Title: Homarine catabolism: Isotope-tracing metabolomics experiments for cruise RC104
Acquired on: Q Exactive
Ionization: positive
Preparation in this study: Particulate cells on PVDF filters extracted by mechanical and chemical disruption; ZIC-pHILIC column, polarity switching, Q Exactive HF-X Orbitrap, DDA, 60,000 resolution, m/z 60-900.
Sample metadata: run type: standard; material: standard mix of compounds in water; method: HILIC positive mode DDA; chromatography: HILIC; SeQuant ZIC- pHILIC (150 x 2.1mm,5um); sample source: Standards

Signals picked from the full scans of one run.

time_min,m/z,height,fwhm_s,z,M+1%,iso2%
2.04,168.946,9.1e3,24,-,-,-
2.04,176.143,8.3e3,20,-,-,-
2.04,162.112,6.9e3,17,-,-,-
2.06,311.102,3.0e4,16,-,-,-
2.06,244.191,1.7e4,23,-,-,-
2.06,186.944,1.1e4,23,-,-,-
2.06,235.118,8.3e3,10,-,-,-
2.08,142.123,1.6e4,56,-,-,-
2.08,278.123,1.6e4,17,-,-,-
2.08,289.248,1.3e4,16,-,-,-
2.08,263.050,1.2e4,13,-,-,-
2.08,96.045,9.1e3,30,-,-,-
2.08,199.096,8.4e3,23,-,-,-
2.08,129.091,7.3e3,12,-,-,-
2.08,233.072,7.1e3,18,-,-,-
2.08,179.064,7.0e3,7,-,-,-
2.11,186.185,8.4e3,30,-,-,-
2.11,257.042,8.0e3,7,-,-,-
2.11,256.175,8.0e3,13,-,-,-
2.11,159.030,7.6e3,40,-,-,-
2.11,248.186,7.0e3,13,-,-,-
2.11,216.066,6.9e3,11,-,-,-
2.11,274.165,6.7e3,12,-,-,-
2.13,493.327,7.5e3,8,-,-,-
2.16,135.067,2.9e4,24,-,-,-
2.16,250.165,2.6e4,12,-,-,-
2.16,242.158,6.6e3,23,-,-,-
2.18,195.123,2.6e4,21,-,-,-
2.18,84.058,2.5e4,13,-,-,-
2.18,205.107,2.1e4,13,-,-,-
2.18,131.043,8.7e3,20,-,-,-
2.18,155.064,8.1e3,19,-,-,-
2.18,212.033,8.0e3,24,-,-,-
2.21,291.155,3.3e4,13,-,-,-
2.21,271.058,2.7e4,9,-,-,-
2.21,205.035,2.2e4,13,-,-,-
2.21,245.102,1.3e4,14,-,-,-
2.21,225.041,1.1e4,10,-,-,-
2.21,340.061,6.7e3,7,-,-,-
2.23,311.073,3.2e4,12,-,-,-
2.23,298.028,3.0e4,10,-,-,-
2.23,195.069,2.6e4,17,-,-,-
2.23,299.110,2.3e4,14,-,-,-
2.23,320.134,2.1e4,14,-,-,-
2.23,105.055,1.2e4,10,-,-,-
2.23,101.042,9.8e3,7,-,-,-
2.23,108.068,9.5e3,20,-,-,-
2.23,275.117,9.1e3,7,-,-,-
2.23,222.062,8.7e3,6,-,-,-
2.23,302.196,8.4e3,10,-,-,-
2.23,156.102,7.6e3,18,-,-,-
2.25,348.165,3.5e4,14,-,-,-
2.25,300.026,3.3e4,10,-,-,-
2.25,347.145,2.2e4,10,-,-,-
2.25,191.091,1.5e4,9,-,-,-
2.25,289.092,1.4e4,12,-,-,-
2.25,240.072,1.4e4,10,-,-,-
2.25,141.054,8.3e3,6,-,-,-
2.25,225.179,7.9e3,7,-,-,-
2.28,74.061,2.5e4,32,-,-,-
2.28,140.011,7.2e3,7,-,-,-
2.28,228.232,7.2e3,41,-,-,-
2.30,162.907,1.3e4,24,-,-,-
2.30,83.021,1.3e4,19,-,-,-
2.30,83.101,9.1e3,27,-,-,-
2.30,277.922,7.3e3,14,-,-,-
2.32,132.102,3.3e4,22,-,-,-
2.32,224.203,3.2e4,8,-,-,-
2.32,220.181,2.0e4,8,-,-,-
2.32,268.258,1.4e4,6,-,-,-
2.32,81.053,1.1e4,24,-,-,-
2.32,313.143,8.3e3,19,-,-,-
2.32,187.144,8.2e3,6,-,-,-
2.32,215.088,7.8e3,33,-,-,-
2.32,304.284,6.5e3,10,-,-,-
2.35,222.112,1.5e4,13,-,-,-
2.35,239.195,1.2e4,7,-,-,-
2.35,258.279,9.8e3,39,-,-,-
2.37,295.079,2.7e4,5,-,-,-
2.37,95.050,2.3e4,15,-,-,-
2.37,202.180,1.8e4,13,-,-,-
2.37,306.181,1.7e4,11,-,-,-
2.37,129.102,1.5e4,35,-,-,-
2.37,97.065,1.3e4,43,-,-,-
2.37,289.139,1.2e4,6,-,-,-
2.37,348.111,1.2e4,5,-,-,-
2.37,169.049,1.1e4,5,-,-,-
2.39,168.123,3.2e4,8,-,-,-
2.39,147.003,3.0e4,8,-,-,-
2.39,159.059,2.0e4,9,-,-,-
2.39,138.091,1.8e4,26,-,-,-
2.39,244.118,1.8e4,8,-,-,-
2.39,343.201,1.7e4,10,-,-,-
2.39,126.055,1.7e4,8,-,-,-
2.39,144.102,1.7e4,33,-,-,-
2.39,166.086,1.6e4,9,-,-,-
2.39,200.128,1.5e4,5,-,-,-
2.39,179.035,1.3e4,44,-,-,-
2.39,158.081,1.2e4,6,-,-,-
2.39,227.090,1.1e4,6,-,-,-
